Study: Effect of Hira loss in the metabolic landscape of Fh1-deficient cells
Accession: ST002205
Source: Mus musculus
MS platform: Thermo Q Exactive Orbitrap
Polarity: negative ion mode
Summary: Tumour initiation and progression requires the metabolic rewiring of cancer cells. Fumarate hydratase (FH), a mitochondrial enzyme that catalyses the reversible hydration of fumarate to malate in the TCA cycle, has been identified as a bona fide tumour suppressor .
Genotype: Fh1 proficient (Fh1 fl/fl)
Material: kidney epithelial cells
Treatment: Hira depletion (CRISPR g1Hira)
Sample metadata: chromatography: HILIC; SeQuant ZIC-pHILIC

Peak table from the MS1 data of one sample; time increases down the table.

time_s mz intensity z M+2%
93 355.177 1.1e5 - -
93 185.119 1.1e5 - -
93 258.114 8.7e4 - -
94 171.103 1.1e6 - -
94 333.078 1.0e6 1 -
94 269.104 5.5e5 - -
94 194.119 2.2e5 - -
94 317.082 1.9e5 - -
94 182.010 1.6e5 - -
94 213.114 1.5e5 - -
94 225.114 1.3e5 - -
94 317.125 1.0e5 - -
95 172.098 1.1e6 - -
95 182.046 1.1e6 - -
95 241.072 8.7e5 - -
95 213.078 8.7e5 - -
95 257.104 8.1e5 - -
95 192.067 7.8e5 - -
95 170.083 6.9e5 - -
95 211.098 6.4e5 - -
95 227.093 6.3e5 - -
95 211.062 6.2e5 - -
95 225.077 6.1e5 - -
95 226.109 5.5e5 - -
95 157.087 4.6e5 - -
95 224.093 4.3e5 - -
95 197.094 4.2e5 - -
95 254.104 4.0e5 - -
95 199.098 3.8e5 - -
95 181.062 3.7e5 - -
95 210.077 3.6e5 - -
95 267.125 3.5e5 - -
95 325.166 3.4e5 - -
95 283.119 3.4e5 - -
95 142.051 3.4e5 - -
95 155.035 3.3e5 - -
95 241.109 2.9e5 - -
95 214.072 2.6e5 - -
95 229.109 2.6e5 - -
95 241.145 2.5e5 - -
95 198.078 2.4e5 - -
95 187.098 2.4e5 - -
95 301.130 2.3e5 - -
95 138.056 2.2e5 - -
95 259.119 2.2e5 - -
95 265.120 2.2e5 - -
95 197.082 2.2e5 - -
95 344.151 2.1e5 - -
95 240.125 2.0e5 - -
95 312.146 2.0e5 - -
95 270.099 1.9e5 - -
95 203.093 1.9e5 - -
95 196.098 1.7e5 - -
95 277.018 1.7e5 - -
95 125.900 1.7e5 - -
95 231.124 1.6e5 - -
95 268.120 1.5e5 - -
95 141.056 1.5e5 - -
95 282.135 1.4e5 - -
95 285.098 1.4e5 - -
95 287.115 1.4e5 - -
95 243.124 1.3e5 - -
95 277.109 1.2e5 - -
95 173.082 1.2e5 - -
95 273.099 1.1e5 - -
95 111.045 1.1e5 - -
96 243.088 8.4e5 - -
96 296.115 8.4e5 - -
96 311.114 8.3e5 - -
96 201.077 7.5e5 - -
96 188.093 6.8e5 - -
96 185.046 5.7e5 - -
96 156.067 5.4e5 - -
96 215.093 4.7e5 - -
96 138.086 3.6e5 - -
96 158.083 3.2e5 - -
96 231.088 2.9e5 - -
96 259.083 2.8e5 - -
96 327.109 2.7e5 - -
96 242.104 2.3e5 - -
96 313.130 2.2e5 - -
96 245.103 2.0e5 - -
96 186.077 9.0e4 - -
97 173.046 1.3e6 1 -
97 310.130 1.1e6 1 -
97 229.072 6.4e5 - -
97 165.020 6.4e5 - -
97 187.061 6.2e5 - -
97 217.120 4.7e5 - -
97 244.120 4.6e5 - -
97 189.041 4.0e5 - -
97 394.171 3.7e5 - -
97 153.072 3.4e5 - -
97 263.114 3.3e5 - -
97 366.167 3.3e5 - -
97 203.057 2.7e5 - -
97 189.077 2.3e5 - -
97 205.065 2.1e5 - -
97 217.072 1.5e5 - -
97 188.011 1.2e5 - -
97 281.060 1.2e5 - -
97 82.070 8.7e4 - -
98 240.088 6.7e5 - -
98 187.109 4.4e5 - -
98 201.088 3.8e5 - -
98 191.020 2.5e5 - -
98 203.050 2.3e5 - -
98 127.040 2.2e5 - -
98 283.083 2.2e5 - -
98 257.067 1.5e5 - -
98 272.115 1.4e5 - -
98 237.092 1.4e5 - -
98 170.046 1.3e5 - -
98 136.071 1.2e5 - -
98 372.126 1.2e5 - -
98 295.083 1.1e5 - -
99 85.029 4.1e5 - -
99 329.125 2.3e5 - -
99 201.041 2.0e5 - -
99 283.008 1.4e5 - -
99 410.112 1.3e5 - -
99 271.083 1.3e5 - -
99 90.971 9.6e4 - -
99 353.189 9.3e4 - -
101 96.970 6.9e5 - -
101 88.040 3.8e5 - -
101 175.062 1.8e5 - -
101 299.114 1.7e5 - -
101 401.188 1.6e5 - -
101 146.028 1.1e5 - -
101 133.052 9.4e4 - -
101 202.081 9.3e4 - -
101 220.793 8.7e4 - -
102 322.078 4.7e5 - -
102 289.088 4.3e5 1 -
102 146.083 2.8e5 - -
102 255.088 2.5e5 - -
102 300.028 2.5e5 - -
102 308.058 1.8e5 - -
102 172.062 1.7e5 - -
102 326.125 1.4e5 - -
102 143.916 1.2e5 - -
102 97.030 1.2e5 - -
102 318.030 1.2e5 - -
102 358.119 1.1e5 - -
102 99.009 1.1e5 - -
102 191.083 1.1e5 - -
102 456.236 1.0e5 - -
103 254.081 1.6e5 - -
103 219.102 1.5e5 - -
103 445.201 1.4e5 - -
103 167.054 1.4e5 - -
103 244.131 1.2e5 - -
103 168.059 8.7e4 - -
104 298.030 2.2e5 - -
104 145.014 1.2e5 - -
104 184.109 1.2e5 - -
104 110.072 1.1e5 - -
104 485.141 9.5e4 - -
104 80.012 8.9e4 - -
105 80.965 3.5e5 - -
105 196.073 2.4e5 - -
105 111.009 1.3e5 - -
105 99.056 1.3e5 - -
105 256.087 1.3e5 - -
105 403.557 1.1e5 - -
105 166.047 9.6e4 - -
105 129.033 9.1e4 - -
106 93.035 1.1e6 - -
106 159.067 4.0e5 - -
106 392.070 3.3e5 - -
106 144.067 2.8e5 - -
106 105.961 2.7e5 - -
106 306.077 1.8e5 - -
106 134.047 1.2e5 - -
106 219.164 9.3e4 - -
106 264.743 8.7e4 - -
108 87.045 9.7e5 - -
108 136.992 4.8e5 - -
108 105.936 2.1e5 - -
108 96.978 1.2e5 - -
108 178.816 1.1e5 - -
108 133.014 1.1e5 - -
109 203.104 2.1e5 - -
109 174.077 2.0e5 - -
109 142.917 1.0e5 - -
109 141.003 9.7e4 - -
109 158.046 9.2e4 - -
109 204.088 8.7e4 - -
110 130.051 7.5e5 1 -
110 154.037 4.1e5 - -
110 216.088 3.9e5 - -
110 146.046 2.7e5 - -
110 343.064 2.7e5 - -
110 203.002 2.4e5 - -
110 80.917 2.2e5 - -
110 167.852 1.5e5 - -
110 116.035 1.4e5 - -
110 177.023 1.1e5 - -
110 195.051 9.6e4 - -
